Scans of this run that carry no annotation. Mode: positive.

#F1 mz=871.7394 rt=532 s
{184.0712,2 | 277.2169,3 | 369.3506,4 | 370.3498,1 | 560.4718,1 | 572.4278,2 | 573.4559,3 | 574.4443,3 | 575.4789,1 | 576.5059,3 | 577.5161,12 | 578.5419,1 | 579.5173,1 | 589.4780,9 | 598.4561,3 | 602.5225,1 | 604.5296,2 | 612.4720,2 | 614.4800,2 | 615.4991,13 | 630.5648,1 | 747.6108,2 | 784.5870,3 | 836.6717,2 | 853.7220,10 | 854.6918,22 | 854.7510,4 | 871.7324,100}

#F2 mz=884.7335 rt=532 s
{179.1423,2 | 277.2161,5 | 285.2206,2 | 523.4749,2 | 547.4706,9 | 549.4858,15 | 569.4537,2 | 573.4879,22 | 575.5049,4 | 585.4434,3 | 587.4650,25 | 589.4802,4 | 593.4521,2 | 595.4760,2 | 599.5034,2 | 611.4717,2 | 613.4797,22 | 621.4860,3 | 849.6954,34 | 867.7035,73 | 884.7240,100}

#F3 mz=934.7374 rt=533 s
{277.2150,5 | 369.3539,3 | 490.3615,2 | 491.3730,3 | 493.3820,3 | 573.4835,28 | 575.4947,3 | 597.4803,3 | 599.4998,8 | 603.5297,7 | 604.5362,15 | 605.5423,16 | 613.4806,10 | 614.4809,5 | 615.4926,15 | 616.5001,22 | 617.5049,29 | 618.5165,2 | 619.5165,3 | 623.4980,5 | 637.4803,6 | 774.6261,7 | 775.6315,23 | 867.7052,4 | 881.7464,16 | 899.7426,100 | 916.7716,4 | 917.7188,37}

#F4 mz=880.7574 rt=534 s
{184.0748,1 | 259.2041,1 | 277.2155,3 | 293.2105,1 | 294.2149,1 | 313.2714,1 | 451.3816,1 | 467.3702,12 | 493.3889,1 | 505.3857,1 | 507.4031,13 | 551.5015,29 | 552.5038,3 | 553.5090,3 | 571.4743,1 | 577.5168,1 | 589.4816,31 | 605.4752,2 | 606.4791,10 | 607.4829,14 | 721.5960,1 | 763.6488,1 | 827.7075,4 | 845.7183,15 | 862.7519,1 | 863.7219,5 | 877.9587,1 | 880.7532,100}

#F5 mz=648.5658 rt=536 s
{135.1164,3 | 147.1178,4 | 161.0959,7 | 161.1324,4 | 175.1486,3 | 179.1757,2 | 203.1043,7 | 258.2782,3 | 259.2363,2 | 263.2076,4 | 264.2632,4 | 279.1955,8 | 280.1996,13 | 280.2599,2 | 287.2701,2 | 369.3513,100 | 370.3548,20 | 473.3879,8 | 473.4137,2 | 529.4596,18 | 613.6026,23 | 613.6272,3 | 630.6000,3 | 631.5463,19 | 631.5663,3 | 648.5578,57}

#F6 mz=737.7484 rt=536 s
{59.0620,2 | 88.1138,31 | 135.1159,1 | 147.1162,1 | 161.1313,1 | 189.1670,1 | 243.2105,1 | 244.2143,1 | 247.2407,1 | 252.2661,1 | 264.2697,4 | 301.2134,2 | 301.2870,1 | 320.2276,1 | 369.3495,4 | 370.3556,4 | 383.3675,19 | 384.3694,28 | 614.6235,3 | 632.6309,20 | 650.6417,9 | 684.5783,2 | 701.5477,1 | 702.5433,1 | 702.5842,3 | 720.5889,3 | 735.3573,1 | 737.7474,100}

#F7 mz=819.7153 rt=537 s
{88.1145,17 | 100.1163,10 | 102.1266,6 | 184.0716,18 | 261.2159,4 | 369.3588,30 | 370.3619,32 | 383.3658,5 | 429.2456,25 | 463.3428,20 | 518.3842,19 | 524.4550,33 | 545.4310,17 | 546.4302,26 | 546.4755,27 | 573.4947,12 | 574.4888,29 | 576.5135,12 | 579.5358,12 | 580.5356,25 | 686.6112,45 | 732.5384,20 | 761.5685,13 | 787.6309,14 | 801.5850,3 | 802.6335,17 | 802.6907,92 | 819.7199,100}

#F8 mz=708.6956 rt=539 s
{59.0636,12 | 88.1122,3 | 245.2200,2 | 341.2111,2 | 367.3340,14 | 368.3412,32 | 369.3452,29 | 370.3515,6 | 371.3566,6 | 372.3595,5 | 383.3759,2 | 385.3473,3 | 386.3463,3 | 397.3767,2 | 398.3963,2 | 409.3271,6 | 411.3521,2 | 435.3466,4 | 437.3625,2 | 563.4993,4 | 575.5070,6 | 577.5200,8 | 603.5338,3 | 632.6427,7 | 673.6011,4 | 691.5681,3 | 691.7148,3 | 708.6949,100}

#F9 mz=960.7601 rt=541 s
{88.1126,1 | 277.2150,1 | 309.2203,1 | 337.2718,1 | 599.4993,14 | 603.5365,1 | 613.4832,2 | 615.4985,3 | 621.4896,2 | 623.5008,3 | 625.5188,2 | 629.4766,1 | 630.5464,1 | 643.4742,1 | 643.5248,1 | 645.4840,2 | 647.5122,1 | 649.5159,2 | 661.4870,1 | 663.4957,2 | 669.4904,1 | 801.6564,1 | 873.7135,1 | 907.7660,2 | 911.7268,1 | 925.7253,22 | 943.7296,12 | 960.7650,100}

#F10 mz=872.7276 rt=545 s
{184.0748,3 | 277.2165,6 | 561.4863,17 | 573.4477,7 | 575.4717,17 | 577.5120,3 | 587.4667,2 | 598.4863,3 | 599.4737,5 | 601.4819,2 | 613.4769,20 | 615.4931,4 | 837.6948,9 | 855.7122,100 | 872.7229,90}

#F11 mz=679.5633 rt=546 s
{109.1066,2 | 147.1191,3 | 161.1323,3 | 175.1462,3 | 187.1506,2 | 215.1862,2 | 243.2117,4 | 257.2297,3 | 257.2427,3 | 275.2194,3 | 277.2163,8 | 279.2343,5 | 293.2111,14 | 295.2256,3 | 311.2212,22 | 353.2113,4 | 367.3366,12 | 368.2108,3 | 368.3300,3 | 369.3504,100 | 370.3596,18 | 371.3545,11 | 401.3174,2 | 661.5610,18 | 661.6655,22 | 662.5241,4 | 662.5516,9 | 679.5589,99}

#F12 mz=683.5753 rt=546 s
{133.1029,3 | 147.1168,3 | 161.1328,3 | 189.1643,2 | 201.1645,3 | 203.1782,4 | 219.2070,4 | 247.2420,3 | 297.2589,4 | 299.2690,3 | 303.2258,3 | 367.3351,63 | 368.3394,85 | 368.3784,5 | 369.3495,20 | 370.3528,29 | 371.3601,10 | 372.3612,7 | 379.3353,3 | 381.3503,28 | 383.3666,9 | 385.3477,4 | 386.3402,3 | 386.3549,3 | 648.5911,22 | 665.6110,6 | 666.5820,2 | 683.5725,100}

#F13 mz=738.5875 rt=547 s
{59.0629,17 | 88.1130,3 | 147.1168,2 | 161.1309,3 | 243.2102,2 | 257.2261,2 | 259.2440,3 | 287.2687,2 | 301.2118,3 | 303.2339,6 | 313.2884,2 | 335.2022,8 | 367.3343,10 | 369.3506,88 | 370.3548,8 | 371.3562,5 | 383.3618,4 | 401.3229,8 | 703.5471,100 | 721.5982,5}

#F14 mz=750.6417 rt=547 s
{88.1133,15 | 147.1167,3 | 161.1334,3 | 175.1477,2 | 189.1642,2 | 201.1642,2 | 243.2133,3 | 257.2262,2 | 287.2759,2 | 301.2177,4 | 315.3069,2 | 319.2270,4 | 333.2085,3 | 337.2388,2 | 369.3505,30 | 397.3813,97 | 398.3865,3 | 697.5814,3 | 701.5516,4 | 709.3812,12 | 715.5922,7 | 733.6151,4 | 750.6511,100}

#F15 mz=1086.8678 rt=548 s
{149.0262,2 | 293.2079,6 | 311.2213,10 | 369.3510,58 | 370.3528,2 | 383.3310,4 | 679.5708,4 | 695.6037,5 | 696.5880,100 | 1069.8711,3 | 1086.8597,56}

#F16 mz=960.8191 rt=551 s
{88.1134,1 | 277.2154,3 | 369.3548,1 | 491.3726,2 | 519.4047,1 | 599.4988,3 | 601.5175,9 | 603.5334,4 | 605.5486,1 | 613.4850,1 | 615.4956,20 | 629.4698,2 | 629.5538,1 | 631.5624,12 | 639.4982,1 | 641.5093,1 | 643.5281,13 | 645.5393,1 | 661.4818,6 | 663.5013,4 | 669.5371,1 | 801.6564,12 | 811.6707,1 | 907.7753,4 | 925.7824,24 | 942.7964,1 | 943.7365,27 | 960.8153,100}

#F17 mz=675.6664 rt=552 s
{360.3518,33 | 640.6266,100 | 658.6399,3 | 675.6635,12}

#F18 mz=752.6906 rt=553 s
{88.1128,37 | 365.1557,3 | 367.3311,1 | 369.3433,2 | 383.1654,1 | 397.3804,2 | 750.2637,1 | 752.6865,100}

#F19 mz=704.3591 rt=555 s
{147.1176,2 | 161.1329,3 | 257.2253,2 | 259.2427,2 | 301.2157,7 | 303.2284,2 | 319.2273,18 | 365.3197,8 | 369.3510,100 | 370.3549,8 | 383.3310,31 | 669.5623,6 | 687.5661,47}

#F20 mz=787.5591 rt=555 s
{102.1302,4 | 184.0734,66 | 185.0771,9 | 341.1786,45 | 359.1896,100 | 369.3525,21 | 377.1981,9 | 419.2123,4 | 488.3779,6 | 489.3959,4 | 490.3981,9 | 600.5120,5 | 602.5200,13 | 770.6181,4 | 770.6626,3}

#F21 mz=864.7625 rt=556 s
{243.2111,3 | 261.2211,14 | 313.2735,3 | 317.2482,2 | 549.4849,5 | 551.5020,34 | 565.4797,4 | 573.4863,60 | 575.5025,7 | 577.5182,6 | 590.4832,2 | 591.4919,6 | 811.7145,11 | 829.7261,100 | 847.7266,7 | 864.7603,60}

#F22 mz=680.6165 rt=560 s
{295.2264,1 | 365.3196,2 | 369.3515,12 | 383.3313,31 | 607.3887,1 | 645.5582,1 | 645.6476,1 | 662.6727,2 | 663.4511,3 | 663.5693,6 | 680.6184,100}

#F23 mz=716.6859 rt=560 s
{59.0637,17 | 157.1012,1 | 189.1653,2 | 203.1833,1 | 215.1829,1 | 233.2237,1 | 243.2162,2 | 255.2091,1 | 259.2433,1 | 283.2122,1 | 297.2552,1 | 317.2059,3 | 319.2272,2 | 346.2041,1 | 367.3279,1 | 367.3414,1 | 369.3504,18 | 370.3615,2 | 371.3633,1 | 381.3524,7 | 383.3700,10 | 384.3724,1 | 398.3930,1 | 609.2243,1 | 698.5405,2 | 699.5657,18 | 699.6163,3 | 716.6917,100}

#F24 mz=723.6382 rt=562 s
{59.0632,11 | 337.2305,1 | 339.2890,1 | 340.2922,1 | 360.3506,1 | 365.3247,1 | 369.3523,2 | 370.3553,3 | 371.3568,1 | 383.3686,1 | 384.3719,4 | 385.3728,3 | 386.3769,1 | 395.3686,1 | 424.3830,1 | 426.4006,1 | 640.6397,1 | 688.5767,1 | 688.6324,10 | 705.6065,1 | 723.6364,100}

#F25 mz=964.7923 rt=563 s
{291.2115,1 | 309.2210,3 | 339.2900,1 | 601.5172,4 | 603.5339,58 | 615.4926,1 | 625.5245,1 | 627.5356,5 | 629.5521,2 | 645.4874,2 | 647.5068,6 | 649.5175,2 | 653.5487,1 | 665.5119,3 | 929.7548,56 | 946.7828,2 | 947.7648,13 | 964.7886,100}

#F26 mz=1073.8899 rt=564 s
{279.2353,2 | 295.2239,2 | 296.2295,3 | 367.3357,14 | 368.3370,11 | 369.3526,38 | 370.3552,24 | 371.3578,2 | 371.3684,2 | 391.2857,7 | 392.2894,5 | 603.5430,3 | 647.5703,13 | 648.5776,21 | 663.5662,2 | 664.5816,7 | 665.5826,7 | 666.5745,3 | 682.6085,8 | 683.6149,9 | 688.5851,1 | 972.8499,1 | 991.8019,2 | 1013.7394,3 | 1038.8340,1 | 1056.7990,1 | 1056.8462,1 | 1073.8792,100}

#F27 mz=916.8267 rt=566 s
{261.2207,2 | 577.5157,5 | 578.5190,4 | 579.5227,4 | 597.4846,8 | 599.5007,12 | 601.5163,5 | 603.5321,13 | 605.5433,2 | 616.4995,4 | 617.5062,7 | 619.5203,2 | 625.5134,3 | 863.7440,5 | 881.7552,100 | 899.7568,13}

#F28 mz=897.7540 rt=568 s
{179.1428,1 | 277.2179,4 | 575.4948,1 | 578.5204,1 | 598.4750,1 | 603.5324,13 | 613.4802,2 | 615.4949,23 | 617.4965,1 | 617.5167,1 | 641.5060,2 | 810.5844,1 | 810.6084,1 | 880.7615,1 | 893.7112,1 | 893.7459,1 | 897.7486,100}

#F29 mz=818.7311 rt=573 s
{88.1137,42 | 102.1292,100 | 132.1416,6 | 184.0748,15 | 343.2327,5 | 367.3378,5 | 369.3541,36 | 397.3915,7 | 739.5936,11 | 758.6072,5 | 783.6806,13 | 800.5876,21 | 800.6539,14 | 801.7585,5 | 809.5967,8 | 815.9938,6 | 816.0422,8}

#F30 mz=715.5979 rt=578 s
{149.1355,1 | 161.1321,1 | 217.1931,1 | 243.2121,1 | 287.2696,1 | 301.2195,2 | 319.2265,12 | 347.2562,1 | 369.3544,1 | 370.3543,1 | 397.3829,26 | 713.2950,1 | 715.5992,100}

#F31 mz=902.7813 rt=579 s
{277.2145,4 | 369.3539,2 | 491.3672,1 | 519.4015,2 | 575.4695,1 | 575.5015,2 | 577.5132,3 | 585.4871,2 | 587.5043,2 | 589.4764,2 | 589.5139,7 | 591.5359,11 | 599.4988,2 | 601.4954,4 | 602.5104,2 | 603.5005,16 | 605.5083,6 | 607.5596,2 | 615.5017,15 | 617.5121,5 | 629.5032,6 | 853.7338,3 | 867.7360,5 | 867.7707,1 | 870.7231,4 | 885.7589,58 | 902.7753,100}

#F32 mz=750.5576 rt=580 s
{59.0631,3 | 88.1136,100 | 339.2906,9 | 369.3508,6 | 397.3851,5 | 451.4122,12 | 471.3832,5 | 527.4446,12 | 677.5444,6 | 715.6573,78 | 733.6019,8 | 733.6837,5 | 748.2509,3 | 750.5548,82}

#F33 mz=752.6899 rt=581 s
{88.1137,18 | 89.1166,1 | 199.0748,1 | 241.0869,2 | 255.1389,1 | 297.1470,3 | 353.2127,3 | 369.3518,1 | 453.3947,4 | 465.3911,1 | 479.4116,3 | 481.4268,1 | 493.4214,1 | 495.4407,1 | 507.4371,1 | 509.4490,1 | 511.3765,2 | 521.4572,1 | 535.4753,1 | 549.4868,1 | 563.5024,1 | 567.4408,3 | 577.5114,2 | 623.5022,10 | 679.5623,4 | 717.6676,2 | 735.6274,2 | 752.6865,100}

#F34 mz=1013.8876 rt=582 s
{88.1138,24 | 293.2101,17 | 294.2139,5 | 629.4757,57 | 630.4821,100 | 645.4694,5 | 660.6121,6 | 685.6136,29 | 686.6130,78 | 713.5579,5 | 714.5628,7 | 715.5821,24 | 715.6107,4 | 716.5902,82 | 908.7861,8 | 953.7212,5 | 960.8319,6 | 978.8178,25 | 996.8288,61}

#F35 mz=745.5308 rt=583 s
{59.0638,9 | 341.2110,14 | 369.3482,3 | 370.3471,2 | 370.3686,2 | 371.3661,4 | 685.5609,2 | 686.5678,2 | 709.5507,85 | 728.5317,2 | 743.1398,2 | 745.5302,100}

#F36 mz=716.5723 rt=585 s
{147.1174,3 | 161.1325,3 | 175.1483,3 | 243.2128,3 | 259.2429,2 | 285.2628,4 | 287.2732,3 | 319.2269,4 | 320.2266,3 | 369.3517,100 | 397.3831,13 | 398.3862,18 | 670.5626,8 | 675.5471,2 | 699.5538,2 | 716.5743,78}

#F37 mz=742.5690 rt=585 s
{95.0884,2 | 102.1292,5 | 147.1163,6 | 161.1299,3 | 233.2204,3 | 243.2139,4 | 257.2282,3 | 319.2270,2 | 352.3592,4 | 369.3514,88 | 370.3534,20 | 371.3607,18 | 467.4005,3 | 468.4107,10 | 469.4192,8 | 496.4389,5 | 497.4502,6 | 525.4834,5 | 552.5014,3 | 553.5129,8 | 627.5441,5 | 645.5057,3 | 696.5582,3 | 707.5311,3 | 707.6099,4 | 725.5134,4 | 725.5475,4 | 742.5800,100}

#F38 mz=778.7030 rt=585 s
{88.1135,13 | 89.1153,1 | 221.0488,1 | 237.0427,1 | 473.3265,1 | 479.3105,1 | 479.4084,3 | 481.4233,4 | 489.3317,1 | 491.3383,2 | 493.4224,1 | 505.4239,4 | 507.4420,2 | 519.4399,1 | 521.4568,1 | 533.4579,2 | 535.4666,1 | 547.4829,1 | 561.4853,2 | 575.5017,2 | 577.5143,1 | 589.5154,1 | 603.5417,1 | 725.6183,1 | 731.5851,1 | 743.6204,11 | 761.6335,4 | 778.6996,100}

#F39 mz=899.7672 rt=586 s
{179.1451,1 | 277.2169,4 | 589.4879,3 | 603.5297,1 | 605.5486,8 | 615.4974,11 | 617.5129,10 | 643.5285,3 | 882.6708,1 | 882.7675,1 | 896.8452,1 | 896.9271,1 | 899.7606,100}

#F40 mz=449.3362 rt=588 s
{59.0635,80 | 449.3327,100}

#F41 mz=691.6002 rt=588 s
{147.1170,2 | 149.1361,2 | 161.1319,4 | 175.1465,2 | 189.1625,2 | 217.1939,2 | 229.1964,1 | 243.2112,4 | 247.2378,2 | 257.2286,2 | 277.2129,8 | 285.2604,2 | 295.2235,17 | 304.2265,2 | 305.2422,5 | 321.2368,2 | 322.2475,2 | 323.2563,7 | 368.3427,2 | 369.3502,23 | 370.3550,12 | 370.3759,2 | 371.3511,7 | 386.3489,2 | 397.3813,67 | 674.5095,1 | 691.5917,100}

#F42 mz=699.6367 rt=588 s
{59.0622,3 | 313.2675,3 | 331.1912,2 | 367.3439,3 | 369.3574,9 | 370.3556,11 | 396.3721,3 | 397.3973,4 | 579.5399,5 | 601.5059,5 | 601.5405,2 | 653.5708,1 | 664.5737,5 | 664.6309,5 | 699.6290,100}

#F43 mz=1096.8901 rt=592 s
{303.2344,7 | 321.2408,8 | 367.3395,3 | 369.3513,100 | 391.2886,3 | 415.2159,4 | 671.5800,5 | 689.5855,7 | 706.6098,80 | 1061.8860,2 | 1096.8926,49}

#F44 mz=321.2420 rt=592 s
{129.0716,5 | 133.1030,14 | 149.0193,15 | 187.1098,6 | 200.9627,12 | 200.9987,12 | 261.0275,7 | 303.2348,57 | 321.2393,100}

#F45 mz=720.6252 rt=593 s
{147.1201,3 | 161.1333,6 | 163.1536,4 | 175.1477,5 | 179.1876,3 | 205.1983,4 | 217.1960,4 | 243.2100,5 | 261.2545,3 | 273.2599,5 | 287.2712,4 | 303.2281,5 | 313.1451,4 | 321.2351,4 | 330.1764,3 | 369.3499,22 | 370.3522,8 | 371.3554,5 | 381.3539,35 | 383.3665,100 | 391.2805,6 | 399.3673,15 | 579.5328,39 | 685.7142,7 | 702.5445,4 | 703.5455,3 | 703.6009,7 | 720.6197,83}

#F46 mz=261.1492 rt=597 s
{98.9758,100 | 99.9832,30 | 140.0050,7 | 160.0054,20 | 160.0341,41 | 178.0503,5 | 180.9822,22 | 201.1008,29 | 220.0504,12 | 244.1938,13 | 261.1524,26}

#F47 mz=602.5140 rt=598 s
{88.1124,33 | 212.1163,3 | 369.3596,2 | 602.5184,100}

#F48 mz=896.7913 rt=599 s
{201.1645,4 | 285.2238,5 | 286.2242,6 | 313.2726,7 | 314.2764,5 | 337.2719,5 | 338.2776,6 | 548.4755,5 | 573.4862,10 | 574.4897,29 | 575.4944,58 | 576.5046,100 | 577.5080,96 | 596.4697,5 | 597.4830,18 | 598.4874,29 | 599.4986,79 | 600.4993,6 | 601.5084,9 | 602.5222,4 | 603.5227,6 | 621.4849,7 | 622.4877,25 | 623.4929,33 | 624.5055,8 | 625.5100,10 | 879.7327,97 | 893.8745,8}

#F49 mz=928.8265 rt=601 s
{60.0828,1 | 102.1286,17 | 277.2129,1 | 291.2295,1 | 577.5115,1 | 590.4756,1 | 603.5021,2 | 611.2700,1 | 616.5168,1 | 634.5806,2 | 643.5383,1 | 644.5220,1 | 655.4940,3 | 831.5277,2 | 833.5265,1 | 835.5025,1 | 835.5400,1 | 849.5445,1 | 863.5876,4 | 893.6433,2 | 893.6780,1 | 893.7239,2 | 893.7755,1 | 910.8163,1 | 910.8596,1 | 911.7405,15 | 925.7446,3 | 928.8177,100}

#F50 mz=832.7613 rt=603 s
{263.2354,4 | 369.3510,11 | 533.4561,23 | 535.4714,100 | 537.4852,6 | 547.4694,28 | 549.4869,6 | 559.4691,30 | 561.4863,74 | 563.5031,3 | 573.4866,65 | 575.5018,33 | 587.4995,27 | 601.5198,16 | 671.5744,3 | 797.6987,3 | 815.7098,18 | 830.0529,2}

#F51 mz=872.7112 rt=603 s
{261.2210,4 | 262.2238,3 | 263.2350,3 | 264.2397,2 | 571.4713,3 | 572.4717,11 | 573.4833,37 | 574.4891,82 | 575.4934,100 | 576.5057,54 | 577.5078,56 | 579.5240,2 | 597.4857,12 | 598.4886,43 | 599.4932,59 | 600.5040,32 | 601.5066,40 | 602.5168,4 | 603.5212,5 | 837.7203,14 | 854.7285,3 | 855.7314,98 | 869.9485,4}

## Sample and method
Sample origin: Rattus norvegicus
Genotype: low capacity runner
Feeding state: Fed
Material: plasma
Time: 52 weeks of diet
Treatment: ad libitum feeding
Method: reversed phase LC-QTOF
Study: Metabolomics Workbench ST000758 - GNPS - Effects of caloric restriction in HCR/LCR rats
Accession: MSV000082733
